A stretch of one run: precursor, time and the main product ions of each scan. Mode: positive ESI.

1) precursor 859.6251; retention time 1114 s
VERY STRONG, > 70 %: m/z 813.6229	859.6262
MEDIUM, 10–30 %: m/z 796.6061	814.6250
WEAK, ≤ 10 %: m/z 814.6866	814.4698	808.1025	795.6284	815.0806	814.2028	815.6924	814.2733

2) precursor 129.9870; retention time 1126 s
VERY STRONG, > 70 %: m/z 60.0640
STRONG, 30–70 %: m/z 43.0361
MEDIUM, 10–30 %: m/z 57.0691
WEAK, ≤ 10 %: m/z 60.0862

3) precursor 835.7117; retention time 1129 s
VERY STRONG, > 70 %: m/z 789.6215	59.0601	835.7169
STRONG, 30–70 %: m/z 744.6192
MEDIUM, 10–30 %: m/z 716.5927	790.1293	743.6208
WEAK, ≤ 10 %: m/z 773.6144	830.3951	719.4501	790.6336	771.6162	776.6542	773.1240	715.5782

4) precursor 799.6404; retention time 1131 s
VERY STRONG, > 70 %: m/z 799.6460	515.3714
STRONG, 30–70 %: m/z 90.9755	179.1788	195.0956	517.3903	216.9245
MEDIUM, 10–30 %: m/z 226.9522	265.8861	420.8839	188.7895	159.9881	352.8979
WEAK, ≤ 10 %: m/z 362.9190	155.1079	516.9248	628.5334	488.8828	516.1787	468.8734	497.7011	601.7097	132.9060	517.9073	519.8435	547.3969	195.1617

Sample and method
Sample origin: Aspergillus section Flavi
Instrument: Agilent Quadrupole Time-of-Flight LC/MS
Time: 7 days
Extract: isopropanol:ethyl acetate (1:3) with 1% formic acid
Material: agar culture plugs
Medium: Czapek yeast agar (CYA)
Data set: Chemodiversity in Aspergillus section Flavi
